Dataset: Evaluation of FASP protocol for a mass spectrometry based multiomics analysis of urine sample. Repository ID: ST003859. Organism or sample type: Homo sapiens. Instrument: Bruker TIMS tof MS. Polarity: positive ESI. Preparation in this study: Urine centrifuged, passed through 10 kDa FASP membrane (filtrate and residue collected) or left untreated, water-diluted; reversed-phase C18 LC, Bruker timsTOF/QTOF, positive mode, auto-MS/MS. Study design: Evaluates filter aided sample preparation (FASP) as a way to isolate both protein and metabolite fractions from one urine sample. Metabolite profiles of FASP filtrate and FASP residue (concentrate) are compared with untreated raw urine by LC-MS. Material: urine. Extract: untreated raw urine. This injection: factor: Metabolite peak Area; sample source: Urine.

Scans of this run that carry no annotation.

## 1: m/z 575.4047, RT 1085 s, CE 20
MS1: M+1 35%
45.0333 102
63.0275 17
75.9242 17
79.0535 87
124.8509 17
136.0923 17
150.1317 91
178.9546 17
181.0804 55
211.9099 17
310.2131 17
322.6683 17
326.3008 72
361.2290 68
379.2902 76
464.3833 76
573.5226 51
575.4022 999

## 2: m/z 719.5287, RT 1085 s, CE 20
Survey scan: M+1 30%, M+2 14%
40.9608 233
59.0594 153
184.0697 247
243.2067 122
335.2133 150
349.2308 115
354.2260 164
369.3434 104
479.2483 104
603.5193 132
631.4598 104
717.4718 146
717.5064 345
717.5264 254
717.5676 230
717.5833 254
717.8048 139
719.5261 999

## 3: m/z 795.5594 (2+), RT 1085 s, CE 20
146.9795 441
162.9556 137
184.0695 999
575.4957 99
599.4907 232
600.4979 102
621.4758 186
625.5020 152
760.5766 125
781.5472 135
782.5543 599
783.5623 248
798.5281 142
804.5413 271
806.5530 117
808.5699 490
809.5743 190
810.5879 103

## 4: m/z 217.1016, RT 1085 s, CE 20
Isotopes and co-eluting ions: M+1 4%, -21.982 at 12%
60.0434 118
82.9033 118
88.0731 592
201.0877 118
217.1028 999

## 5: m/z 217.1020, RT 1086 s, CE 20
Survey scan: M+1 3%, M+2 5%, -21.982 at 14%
70.0654 999
135.1094 118
144.0738 118
146.8908 118

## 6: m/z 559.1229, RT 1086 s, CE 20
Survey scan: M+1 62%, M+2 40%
58.0708 53
60.0418 58
61.0787 35
203.9597 14
213.1055 94
213.8040 14
257.0941 50
371.7270 50
388.9558 14
417.0970 14
448.6611 14
456.0523 37
456.9950 85
499.1802 14
557.4355 102
559.1246 999

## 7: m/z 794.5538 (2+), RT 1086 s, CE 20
57.0684 220
146.9794 999
184.0706 914
198.9692 150
577.5129 164
578.5172 185
597.4789 144
760.5664 205
780.5397 279
781.5388 192
782.5554 728
783.5571 352
804.5420 538
805.5438 169
806.5623 246
808.5737 491
809.5702 182
810.5894 219

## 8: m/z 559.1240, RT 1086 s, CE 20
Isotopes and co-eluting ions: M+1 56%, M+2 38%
45.0325 95
105.0662 80
190.2109 17
194.1152 17
233.9818 17
244.9970 17
255.7425 17
284.0403 56
284.0613 19
294.9424 17
301.7673 17
328.2050 74
336.2845 19
363.1566 72
372.2312 43
373.2257 59
557.4394 48
559.1249 999

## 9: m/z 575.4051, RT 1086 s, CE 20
40.9765 23
103.0385 23
118.1435 23
136.0451 71
137.9745 23
189.1671 81
210.9386 23
324.2116 23
344.3857 23
352.0817 23
357.3805 23
464.3887 48
465.3855 88
503.3015 76
503.3309 35
550.8474 48
573.5826 28
575.4048 999

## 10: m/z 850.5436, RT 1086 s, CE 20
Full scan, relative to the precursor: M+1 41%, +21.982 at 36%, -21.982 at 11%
138.0646 208
146.9791 999
184.0708 170
313.2690 185
408.3857 158
575.4932 266
577.5105 336
599.4924 366
723.4859 212
724.4885 143
765.5870 154
780.5402 228
782.5594 436
783.5652 166
797.4975 158
805.5451 177
848.5305 436
850.5432 235

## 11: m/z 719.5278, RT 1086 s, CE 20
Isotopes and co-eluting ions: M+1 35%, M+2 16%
40.9603 91
139.0361 82
184.0697 338
231.2448 80
317.2052 91
349.1921 89
351.2270 130
352.1931 66
352.2142 68
353.2242 130
367.3286 75
369.3409 98
583.3733 78
624.4715 94
717.5159 280
717.5649 178
717.5982 87
719.5269 999

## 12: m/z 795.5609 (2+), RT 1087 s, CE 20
57.0675 137
83.0843 118
146.9790 999
162.9534 155
184.0708 470
577.5104 213
625.5099 176
780.5399 289
781.5428 120
782.5577 506
783.5621 236
784.5604 153
797.5743 161
797.6116 143
804.5427 180
805.5455 157
808.5701 411
809.5718 115

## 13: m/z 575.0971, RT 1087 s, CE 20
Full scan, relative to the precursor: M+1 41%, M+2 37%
40.9596 293
41.9725 83
57.0307 83
60.0430 660
136.0446 321
144.9732 83
206.9605 83
291.8169 83
298.2716 183
345.1754 147
346.0502 83
346.7230 83
464.3770 229
465.3808 431
486.3444 330
573.4199 394
573.4438 321
575.0977 999

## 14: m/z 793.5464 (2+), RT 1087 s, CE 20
67.0542 186
146.9790 942
184.0706 229
599.4891 175
622.4732 138
625.5129 127
721.4664 132
723.4830 145
745.4661 150
780.5374 450
781.5479 216
782.5550 999
783.5604 315
795.5505 134
804.5428 284
806.5521 172
808.5720 372
810.5891 122

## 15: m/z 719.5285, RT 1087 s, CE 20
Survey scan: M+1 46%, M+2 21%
40.9607 120
59.0592 181
184.0706 178
184.0823 139
203.1742 142
235.1279 97
263.1215 145
349.2261 155
351.2089 284
352.2147 81
464.3434 91
487.4397 145
548.3923 100
717.5084 543
717.5327 255
717.5791 110
717.9235 103
719.5285 999

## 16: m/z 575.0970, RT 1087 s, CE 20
40.9668 200
70.0219 60
74.9672 60
102.0900 253
107.1470 60
123.0401 333
148.1737 60
176.1443 246
210.9774 60
216.8715 60
221.0185 220
244.2276 60
261.1444 320
448.2585 227
454.2909 173
464.3830 326
558.5185 133
575.0973 999

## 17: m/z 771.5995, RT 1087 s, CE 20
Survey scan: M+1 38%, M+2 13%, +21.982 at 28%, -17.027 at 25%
45.0334 163
124.9979 373
146.9781 216
164.0071 152
184.0701 999
511.2949 112
515.3465 121
530.3322 129
564.5437 118
571.5212 126
599.4891 174
605.5487 135
645.1939 157
703.5503 154
703.5732 177
758.5589 168
760.5789 202
771.5991 836

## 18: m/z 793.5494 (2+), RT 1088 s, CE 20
86.0944 165
146.9797 810
184.0705 999
577.5126 367
621.4747 244
780.5389 295
781.5462 260
782.5518 848
791.5150 173
795.5526 202
795.5884 229
804.5383 258
805.5419 319
806.5508 162
808.5736 255
809.5804 316
810.5893 215
811.5884 231

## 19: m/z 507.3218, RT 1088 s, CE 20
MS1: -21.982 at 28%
58.0692 37
104.0028 37
141.0622 149
187.1796 37
200.1129 202
222.2699 37
301.0033 120
335.2217 153
352.0817 37
376.2738 107
401.4124 140
416.7119 37
417.9609 37
420.8030 37
463.4087 37
477.7006 37
477.8449 37
507.3236 999

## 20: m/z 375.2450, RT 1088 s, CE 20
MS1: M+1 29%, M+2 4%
45.0341 30
70.9072 6
93.1050 6
146.1602 6
153.9104 6
224.8267 6
294.1086 21
296.1177 12
330.4076 6
359.0673 19
375.2445 999

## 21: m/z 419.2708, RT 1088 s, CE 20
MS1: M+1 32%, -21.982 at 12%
40.9605 54
64.0234 10
155.0654 45
171.1339 48
173.1153 45
177.1051 21
191.8924 10
233.9643 32
279.2709 15
319.1909 10
337.1490 53
337.9211 31
365.2584 30
404.9189 10
419.2706 999

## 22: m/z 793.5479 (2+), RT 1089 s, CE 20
56.0566 157
57.0697 150
71.0720 195
123.1146 211
146.9797 990
184.0710 654
245.2139 181
604.5336 166
621.4762 169
780.5329 366
781.5396 223
782.5524 999
783.5604 295
804.5372 331
805.5440 359
806.5579 162
808.5715 291
809.5702 310

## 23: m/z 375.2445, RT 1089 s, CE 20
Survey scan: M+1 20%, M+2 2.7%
42.9988 24
57.0687 37
124.9317 5
246.1180 18
273.1747 21
296.1227 21
312.2985 10
375.2448 999

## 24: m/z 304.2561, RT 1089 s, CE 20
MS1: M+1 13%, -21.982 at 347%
91.0526 392
149.1434 161
304.2554 999

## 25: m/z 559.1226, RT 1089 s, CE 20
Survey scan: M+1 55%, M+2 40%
45.0324 51
93.9562 7
118.9101 7
166.9594 7
180.2310 7
211.0229 30
213.1449 7
225.0557 17
233.9792 31
266.2768 19
269.0084 20
327.1979 26
349.2970 22
363.1683 19
542.1906 18
557.4291 11
557.4801 24
559.1238 999

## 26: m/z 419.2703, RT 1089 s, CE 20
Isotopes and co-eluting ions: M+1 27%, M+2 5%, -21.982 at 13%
43.0174 26
55.0156 5
103.0896 5
142.0547 35
144.0031 7
155.0664 25
174.1079 13
185.0722 26
221.1038 21
228.0289 5
279.7415 5
304.2845 5
312.2899 23
323.1939 24
341.3448 32
352.3145 30
369.1894 15
419.2694 999

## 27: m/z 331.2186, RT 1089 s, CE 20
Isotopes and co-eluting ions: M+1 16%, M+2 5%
229.9793 321
237.2339 321
238.0480 321
240.2670 821
240.2890 392
250.9394 321
315.3040 642
331.2215 999

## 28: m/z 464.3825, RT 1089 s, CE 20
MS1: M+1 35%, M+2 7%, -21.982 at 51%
41.0387 20
135.1182 10
291.1922 11
337.0602 9
339.2398 13
351.8606 9
377.1925 6
464.3821 999

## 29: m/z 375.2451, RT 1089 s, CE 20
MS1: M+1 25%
40.9996 42
49.9168 5
68.0150 5
68.9306 5
101.0065 5
112.0468 5
146.8908 5
182.9292 5
200.9852 5
232.1659 16
273.3276 5
300.6926 5
316.8645 5
375.2448 999

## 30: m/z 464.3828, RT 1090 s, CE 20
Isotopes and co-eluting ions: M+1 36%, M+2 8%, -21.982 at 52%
45.0323 12
57.0677 12
111.0396 10
127.0332 10
127.0416 12
134.9948 12
163.0144 14
288.1559 8
350.7414 8
464.3820 999

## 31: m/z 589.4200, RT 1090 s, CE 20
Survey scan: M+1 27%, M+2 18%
40.0661 18
66.0795 18
76.9604 18
120.8962 18
127.8472 18
168.2168 18
213.1243 18
259.0533 111
262.7268 18
265.3215 18
277.1660 18
329.2065 57
341.9893 18
394.2112 53
405.2573 41
556.4089 72
587.5336 43
589.4195 999

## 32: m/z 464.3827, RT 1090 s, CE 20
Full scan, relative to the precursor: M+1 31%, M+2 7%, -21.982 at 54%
52.9998 12
127.0330 13
242.8345 8
297.1026 8
359.1595 9
359.3346 8
377.1711 7
391.2034 8
405.0830 10
421.2412 8
424.2851 8
441.9114 5
464.3829 999

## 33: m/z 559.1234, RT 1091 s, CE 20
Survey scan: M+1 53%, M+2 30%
135.1460 6
163.1511 6
208.0297 28
304.1637 14
304.2541 24
356.0710 22
358.0698 21
373.0913 18
374.1033 24
375.0896 26
394.2773 28
424.3926 20
445.2486 14
448.2293 16
501.4158 12
539.5150 26
557.4769 23
559.1244 999

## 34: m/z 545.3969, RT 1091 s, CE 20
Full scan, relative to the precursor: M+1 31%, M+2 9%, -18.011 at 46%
72.0446 18
123.1288 18
129.8633 18
131.0175 18
134.1793 18
160.9702 18
174.1249 106
200.1127 18
230.9313 18
236.1844 18
270.2391 49
306.9167 18
323.8212 18
323.8354 18
329.2007 74
348.2524 18
543.4431 69
545.3962 999

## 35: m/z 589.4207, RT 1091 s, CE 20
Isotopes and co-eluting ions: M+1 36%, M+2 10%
65.0093 21
78.9475 19
98.9321 19
161.1295 97
174.1431 19
199.0336 19
245.8736 19
254.9435 47
256.2556 54
279.2269 52
282.2792 83
291.2271 54
354.3715 109
365.6643 21
447.2544 60
506.0113 70
587.5447 147
589.4202 999

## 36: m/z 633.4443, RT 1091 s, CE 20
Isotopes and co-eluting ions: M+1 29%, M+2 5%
40.9634 75
87.1054 11
100.1018 11
122.1016 60
162.0608 11
163.9028 11
262.8899 11
264.9837 11
278.2735 65
305.3107 11
311.2883 46
345.2327 36
433.0916 11
442.3092 29
469.5666 11
509.4973 11
631.3478 26
633.4461 999

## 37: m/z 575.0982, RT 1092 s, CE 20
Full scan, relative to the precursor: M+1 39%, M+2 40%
55.0528 184
110.1516 42
139.0399 42
147.0628 113
200.0684 245
202.1053 42
247.2258 94
248.0992 42
357.1993 42
368.3405 141
368.9084 42
459.9775 42
464.3841 387
493.3078 174
502.3135 123
527.3108 47
560.3895 156
575.0993 999

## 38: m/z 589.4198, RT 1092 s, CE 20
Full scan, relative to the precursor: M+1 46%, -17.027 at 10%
89.9086 9
95.0842 38
184.0320 9
215.0284 9
228.9603 9
234.0395 9
257.8582 9
280.2808 32
306.9167 9
332.9781 9
383.8950 9
393.2042 41
394.2090 27
443.2512 39
483.0200 39
485.0280 19
540.3325 34
589.4203 999

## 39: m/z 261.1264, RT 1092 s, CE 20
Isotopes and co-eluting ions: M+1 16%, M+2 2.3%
53.0470 57
100.0358 57
121.1004 226
126.8345 57
128.0179 57
190.0293 440
261.1269 999

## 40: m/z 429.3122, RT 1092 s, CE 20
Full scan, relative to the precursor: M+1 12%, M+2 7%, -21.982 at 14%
52.9452 37
60.9842 37
69.0713 191
111.1320 37
142.0397 37
185.8638 37
195.9722 37
236.2350 158
276.7841 37
301.1375 207
303.9007 37
316.1178 170
325.2997 174
331.2192 141
332.0609 37
382.2400 37
411.3609 166
429.3137 999

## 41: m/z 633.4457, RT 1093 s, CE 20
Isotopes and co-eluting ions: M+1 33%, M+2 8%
41.0376 58
94.8756 12
129.1157 12
264.2853 66
268.9796 12
283.2754 70
294.2518 12
313.3825 12
372.9313 12
393.7878 12
425.3094 12
446.0349 12
456.5322 12
527.2141 29
543.3773 29
631.3636 47
631.4824 55
633.4451 999

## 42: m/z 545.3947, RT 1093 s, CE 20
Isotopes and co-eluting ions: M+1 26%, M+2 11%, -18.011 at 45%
45.0325 100
135.0546 16
177.1088 46
177.1628 63
217.2559 16
271.1540 61
281.0416 16
295.7203 16
424.6549 16
443.0657 16
453.4211 16
461.3809 16
486.3896 16
507.3036 16
523.9776 16
529.1321 60
543.4651 70
545.3947 999

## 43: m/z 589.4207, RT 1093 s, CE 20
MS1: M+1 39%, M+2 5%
90.0488 11
158.1154 11
165.0883 40
189.1545 11
202.8837 11
251.1761 44
282.2708 72
282.2831 73
283.0318 11
433.3018 49
464.3845 37
529.3715 62
530.3653 25
587.4075 35
587.4567 42
587.4810 27
587.5376 51
589.4175 999

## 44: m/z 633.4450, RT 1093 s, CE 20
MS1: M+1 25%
89.0556 45
142.1840 8
166.1845 8
210.8793 8
234.8192 8
239.2450 8
314.3125 8
324.3397 30
333.8218 8
337.3495 51
365.1055 8
389.8491 8
422.2745 8
493.2635 24
555.6122 9
613.6083 35
631.5615 40
633.4466 999

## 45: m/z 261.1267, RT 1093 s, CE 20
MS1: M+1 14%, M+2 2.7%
44.0514 185
117.9557 31
135.0016 110
176.1733 31
185.1151 124
231.9258 134
232.2636 31
232.8916 31
259.1571 31
261.1277 999

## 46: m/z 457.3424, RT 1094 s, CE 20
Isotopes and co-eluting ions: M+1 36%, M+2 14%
115.8586 10
139.0473 10
164.1806 10
170.9374 34
224.8408 10
288.1343 38
291.2285 37
329.2518 13
357.1784 46
393.9312 10
397.2801 37
430.7659 10
442.3380 31
457.3425 999

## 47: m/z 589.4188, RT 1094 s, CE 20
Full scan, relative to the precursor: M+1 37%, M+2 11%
59.8882 9
85.1000 38
150.9879 9
167.8908 9
170.0748 34
171.9556 9
185.0759 26
214.7934 9
217.0359 10
250.3024 9
283.2909 43
305.0746 9
306.2397 9
307.0048 9
441.3119 28
503.2201 36
515.2534 24
589.4203 999

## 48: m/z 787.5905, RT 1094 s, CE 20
60.0800 35
124.9970 52
146.9788 21
166.0609 29
183.0018 20
183.1655 26
184.0702 999
185.0745 55
186.0804 22
195.0007 20
577.5154 20
599.4930 22
760.5721 24
785.5714 36
787.5894 127

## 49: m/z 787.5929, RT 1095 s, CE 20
56.0474 21
86.0946 21
104.1051 22
124.9968 23
146.9787 34
166.0572 22
184.0706 999
185.0744 141
414.6220 36
577.5079 36
599.4957 22
604.5391 22
760.5641 38
785.5767 103
785.6436 30
787.5938 153

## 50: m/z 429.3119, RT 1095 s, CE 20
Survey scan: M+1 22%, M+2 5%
57.0689 224
107.8641 35
149.0226 274
149.0452 212
232.2923 35
257.9897 108
269.1854 81
317.1326 104
323.1625 35
375.1777 35
401.3241 158
410.3705 104
420.4871 35
429.3154 999

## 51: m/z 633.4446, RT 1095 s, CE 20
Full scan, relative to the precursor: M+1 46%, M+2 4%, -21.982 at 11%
125.9774 14
143.0531 20
221.0745 23
238.8732 14
262.2475 63
325.7757 14
332.2644 45
339.8564 14
378.9469 14
397.3138 15
423.9297 14
427.2972 20
462.2857 46
503.6781 14
548.2200 14
613.6014 32
617.5970 36
633.4459 999

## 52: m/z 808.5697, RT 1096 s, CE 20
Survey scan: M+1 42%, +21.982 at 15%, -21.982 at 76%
44.0491 90
146.9796 373
184.0706 999
185.0711 85
265.2508 50
465.3859 52
599.4869 73
601.5063 52
603.5256 97
621.4747 64
625.4979 75
775.5156 53
782.5536 102
783.5712 65
804.5417 54
805.5402 80
806.5491 113
808.5729 453

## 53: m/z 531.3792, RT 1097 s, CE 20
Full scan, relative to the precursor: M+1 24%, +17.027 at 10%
46.0739 111
77.0021 111
87.0702 29
113.0205 29
121.0622 75
193.8788 29
197.1533 29
209.1550 29
316.1801 146
335.8696 29
336.2592 104
340.0621 29
389.6563 88
419.2347 130
464.3708 72
468.3753 88
506.2392 137
531.3793 999

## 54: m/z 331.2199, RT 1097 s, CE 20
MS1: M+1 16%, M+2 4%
46.0760 134
51.9628 134
74.9006 134
158.8119 134
245.7430 134
302.7018 134
331.2235 999

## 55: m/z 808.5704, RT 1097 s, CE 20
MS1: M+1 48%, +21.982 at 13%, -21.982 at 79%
124.9992 164
146.9798 547
184.0704 999
185.0750 75
489.2217 64
507.3605 60
578.5018 61
603.5231 155
623.4915 76
624.4992 60
625.5112 71
626.5134 66
654.5991 60
750.5022 105
782.5560 148
783.5612 64
806.5596 257
808.5721 763

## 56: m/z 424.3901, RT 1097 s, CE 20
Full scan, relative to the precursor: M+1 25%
43.0525 283
117.8703 34
239.1458 115
284.2282 34
300.2349 34
320.2026 34
328.2114 34
357.0062 34
366.8193 34
367.6963 122
389.2064 188
407.1545 96
424.3909 999

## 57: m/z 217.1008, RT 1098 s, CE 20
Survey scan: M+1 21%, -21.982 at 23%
45.0734 999
63.0487 999
111.9403 999
214.9408 999

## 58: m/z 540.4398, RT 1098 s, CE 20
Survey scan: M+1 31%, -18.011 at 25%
43.0155 415
45.0327 999
45.0395 189
112.8939 245
178.1121 179
221.1323 245
239.1474 174
241.1891 90
327.1974 848
328.2050 155
341.1730 236
366.1027 236
371.2274 189
430.3748 165
459.0403 179
464.3617 85
523.4182 47
538.8318 160

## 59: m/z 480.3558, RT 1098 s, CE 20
41.0410 450
45.0325 999
46.0651 269
57.0699 134
89.0583 169
133.0840 257
177.1073 234
252.7302 58
265.0421 228
283.1706 58
355.1853 175
359.1626 93
361.1764 193
391.2751 193
403.0669 222
405.1407 158
465.3801 105
480.3606 240

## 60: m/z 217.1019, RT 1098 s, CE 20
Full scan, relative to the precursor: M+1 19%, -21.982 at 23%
60.9400 72
120.0268 72
123.9674 72
162.1248 72
217.1006 999
